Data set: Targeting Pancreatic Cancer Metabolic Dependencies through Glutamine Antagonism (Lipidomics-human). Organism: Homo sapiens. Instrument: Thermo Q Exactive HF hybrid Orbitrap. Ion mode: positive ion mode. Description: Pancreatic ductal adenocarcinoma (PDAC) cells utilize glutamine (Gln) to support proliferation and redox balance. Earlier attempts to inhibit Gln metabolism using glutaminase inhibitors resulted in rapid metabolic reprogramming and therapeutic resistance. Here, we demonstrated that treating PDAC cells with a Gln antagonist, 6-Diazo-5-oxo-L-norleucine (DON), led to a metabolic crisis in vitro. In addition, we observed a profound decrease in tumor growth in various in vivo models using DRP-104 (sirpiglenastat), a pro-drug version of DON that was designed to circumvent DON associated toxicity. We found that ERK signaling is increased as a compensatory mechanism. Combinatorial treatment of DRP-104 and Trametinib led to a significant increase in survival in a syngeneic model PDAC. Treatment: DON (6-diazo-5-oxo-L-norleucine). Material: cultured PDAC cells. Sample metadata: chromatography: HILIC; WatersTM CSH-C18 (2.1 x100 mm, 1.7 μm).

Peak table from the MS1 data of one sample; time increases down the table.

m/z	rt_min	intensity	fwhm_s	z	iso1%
485.9633	9.72	3.2e4	8	-	-
289.0483	9.72	2.8e4	31	-	-
256.9795	9.72	2.7e4	12	-	-
212.0403	9.74	1.1e5	28	-	-
87.0447	9.74	3.0e4	15	-	-
213.0158	9.76	2.0e5	11	-	-
164.9948	9.76	1.7e5	11	-	-
98.9847	9.76	6.5e4	15	-	-
155.9819	9.76	5.4e4	22	-	-
269.0391	9.76	4.6e4	11	-	-
163.0535	9.76	4.2e4	39	-	-
284.1962	9.76	4.2e4	46	-	-
145.1054	9.76	2.9e4	11	-	-
203.1712	9.76	2.8e4	17	-	-
101.1078	9.76	2.5e4	65	-	-
230.0424	9.76	2.4e4	12	-	-
202.9214	9.76	2.3e4	13	-	-
282.1192	9.79	1.9e5	19	1	11
166.0644	9.79	8.5e4	25	-	-
203.1025	9.79	7.6e4	17	-	-
151.0967	9.79	4.5e4	87	-	-
162.9289	9.79	4.3e4	17	-	-
140.0213	9.79	4.2e4	59	-	-
254.0688	9.79	3.7e4	18	-	-
110.0604	9.79	3.6e4	53	-	-
158.1540	9.79	3.4e4	93	-	-
234.9976	9.79	3.2e4	13	-	-
203.2756	9.79	3.0e4	22	-	-
130.9329	9.79	2.7e4	25	-	-
143.0397	9.79	2.6e4	52	-	-
128.9537	9.81	1.1e5	20	-	-
277.0890	9.81	9.3e4	14	-	-
125.9538	9.81	8.5e4	47	-	-
197.0085	9.81	6.6e4	19	-	-
137.9840	9.81	5.1e4	22	-	-
77.7652	9.81	4.5e4	17	-	-
121.4908	9.81	3.0e4	15	-	-
162.1489	9.83	2.0e5	9	-	-
146.1487	9.83	5.7e4	9	-	-
121.5126	9.83	4.9e4	7	-	-
77.7425	9.83	3.8e4	8	-	-
150.0779	9.83	2.9e4	15	-	-
145.9857	9.83	2.7e4	18	-	-
77.7315	9.83	2.6e4	5	-	-
166.0862	9.85	1.4e5	16	-	-
88.0763	9.85	1.4e5	52	-	-
168.0690	9.85	1.4e5	5	-	-
116.0935	9.85	1.3e5	5	-	-
134.1177	9.85	1.3e5	43	-	-
268.1033	9.85	7.1e4	5	-	-
212.0385	9.85	6.8e4	10	-	-
146.0853	9.85	6.7e4	8	-	-
202.1803	9.85	6.7e4	5	-	-
144.0659	9.85	6.3e4	7	-	-
103.0507	9.85	5.8e4	9	-	-
204.1231	9.85	5.8e4	5	-	-
98.0606	9.85	5.6e4	5	-	-
156.0770	9.85	4.1e4	36	-	-
98.0718	9.85	3.5e4	11	-	-
133.0321	9.85	3.0e4	5	-	-
167.0928	9.85	2.9e4	16	-	-
262.1282	9.85	2.6e4	13	-	-
212.1496	9.87	5.7e4	7	-	-
172.1208	9.90	1.1e5	13	2	13
192.9787	9.90	5.8e4	11	-	-
203.0003	9.90	5.0e4	17	-	-
219.0265	9.90	3.4e4	22	-	-
385.1280	9.92	1.2e5	22	1	12
188.0355	9.92	9.2e4	10	-	-
343.2331	9.92	7.1e4	17	-	-
175.1079	9.92	5.1e4	15	-	-
214.9601	9.92	2.8e4	14	-	-
213.1234	9.92	2.5e4	15	-	-
74.0245	9.92	2.3e4	10	-	-
339.0863	9.94	9.1e4	10	-	-
301.1127	9.94	9.1e4	10	-	-
303.1095	9.94	7.5e4	10	-	-
337.0891	9.94	6.7e4	10	-	-
341.0841	9.94	6.3e4	9	-	-
140.0020	9.94	5.0e4	17	-	-
305.1081	9.94	3.8e4	9	-	-
172.0673	9.94	3.5e4	13	-	-
181.0292	9.94	3.0e4	26	-	-
69.0343	9.94	2.9e4	32	-	-
124.0424	9.97	1.6e5	9	-	-
182.9477	9.99	8.8e4	13	-	-
322.1060	9.99	2.5e4	15	-	-
180.0868	10.02	2.0e5	21	1	7
180.9508	10.02	9.4e4	13	-	-
224.1128	10.02	7.2e4	14	-	-
127.0729	10.02	5.4e4	83	-	-
203.1059	10.02	2.9e4	14	-	-
121.4684	10.04	2.9e4	16	-	-
314.9493	10.04	2.5e4	8	-	-
296.0206	10.06	4.8e4	10	-	-
312.9524	10.06	4.3e4	8	-	-
198.0634	10.08	3.3e4	9	-	-
127.0392	10.11	8.4e4	23	-	-
362.1011	10.11	2.5e4	10	-	-
300.1649	10.11	2.3e4	18	-	-
